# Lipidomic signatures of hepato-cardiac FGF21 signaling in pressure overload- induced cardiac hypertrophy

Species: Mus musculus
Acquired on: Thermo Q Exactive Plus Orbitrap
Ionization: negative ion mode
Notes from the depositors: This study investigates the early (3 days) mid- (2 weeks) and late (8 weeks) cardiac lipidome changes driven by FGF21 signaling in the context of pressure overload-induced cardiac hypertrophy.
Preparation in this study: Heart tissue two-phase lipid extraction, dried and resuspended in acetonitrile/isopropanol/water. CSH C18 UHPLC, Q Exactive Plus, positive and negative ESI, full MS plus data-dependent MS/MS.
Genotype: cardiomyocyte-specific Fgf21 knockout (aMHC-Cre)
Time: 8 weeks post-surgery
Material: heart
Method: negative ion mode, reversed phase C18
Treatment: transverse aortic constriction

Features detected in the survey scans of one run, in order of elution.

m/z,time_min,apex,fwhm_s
641.0449,18.19,6.1e4,75
295.0014,18.20,6.0e4,41
199.8500,18.21,7.4e4,7
223.0193,18.21,7.4e4,163
313.1759,18.22,6.8e4,79
673.0514,18.22,6.1e4,27
242.9889,18.25,6.6e4,4
595.0227,18.25,6.0e4,49
601.0308,18.27,7.1e4,219
218.8773,18.28,8.9e4,22
511.0400,18.28,8.8e4,77
449.0068,18.32,6.9e4,17
199.8502,18.36,7.1e4,20
441.2533,18.36,6.8e4,36
385.0115,18.36,6.5e4,23
433.0486,18.36,6.1e4,38
230.9881,18.37,6.9e4,6
627.0293,18.39,6.4e4,67
764.6075,18.41,1.2e5,60
396.1466,18.43,1.8e5,101
356.9994,18.43,9.5e4,20
212.9973,18.43,8.1e4,35
395.0154,18.43,7.8e4,43
298.9963,18.43,6.0e4,14
208.8484,18.44,1.4e5,34
593.0437,18.44,7.1e4,115
623.0541,18.49,6.0e4,47
245.0042,18.50,6.8e4,38
224.9951,18.52,7.1e4,187
726.6446,18.52,6.4e4,32
254.0057,18.54,7.0e4,183
417.0172,18.54,6.0e4,54
645.3274,18.55,7.2e4,44
176.8584,18.56,2.5e5,23
424.1783,18.56,1.1e5,101
621.0381,18.56,6.8e4,83
175.0866,18.56,6.7e4,55
274.9960,18.56,6.1e4,57
156.9798,18.56,6.0e4,8
332.9983,18.59,6.2e4,31
435.0275,18.61,6.1e4,75
309.1536,18.62,6.1e4,44
230.9873,18.64,9.0e4,9
389.0061,18.64,7.5e4,69
181.0529,18.65,8.9e4,75
363.0294,18.67,6.2e4,29
309.1747,18.68,2.6e5,85
337.2063,18.68,1.6e5,65
323.1692,18.68,7.1e4,82
298.1566,18.69,3.6e5,132
659.3430,18.70,9.0e4,39
205.0975,18.71,6.0e4,47
581.0441,18.72,6.0e4,50
293.1797,18.73,2.9e5,96
673.3585,18.73,1.1e5,12
844.5961,18.73,6.3e4,5
397.2270,18.74,1.2e5,59
718.5752,18.74,7.2e4,53
379.0206,18.74,6.1e4,8
425.2586,18.74,6.1e4,49
473.2830,18.75,7.4e4,104
312.1675,18.76,1.1e5,83
327.1807,18.78,2.6e5,98
743.6361,18.78,1.1e5,52
353.2009,18.79,2.1e5,82
397.0309,18.79,7.0e4,63
353.2160,18.80,1.4e5,53
537.0179,18.80,6.8e4,22
417.0375,18.80,6.5e4,5
735.5824,18.80,6.0e4,54
326.1842,18.81,1.3e5,85
425.1103,18.81,8.0e4,46
242.1760,18.81,7.2e4,155
583.0398,18.81,7.0e4,100
183.0090,18.81,6.9e4,11
421.0123,18.81,6.6e4,43
613.0506,18.81,6.4e4,26
1025.7973,18.82,6.3e4,27
1011.7818,18.82,6.3e4,24
279.0063,18.82,6.3e4,17
328.1839,18.82,6.0e4,46
746.6076,18.83,2.6e5,79
742.6325,18.83,2.3e5,77
207.0114,18.83,2.3e5,47
730.6199,18.83,1.3e5,34
299.1491,18.83,1.0e5,43
381.2323,18.83,9.9e4,57
609.5582,18.83,9.9e4,20
307.1954,18.83,9.2e4,34
367.2318,18.83,8.5e4,26
363.0093,18.83,6.2e4,4
279.1637,18.84,3.0e5,63
309.1690,18.84,6.9e4,5
176.8584,18.85,1.9e5,6
341.1962,18.85,1.3e5,76
581.5269,18.85,9.9e4,20
1027.8673,18.85,7.4e4,64
295.1376,18.85,6.5e4,65
595.0229,18.85,6.3e4,32
297.1467,18.86,2.7e5,90
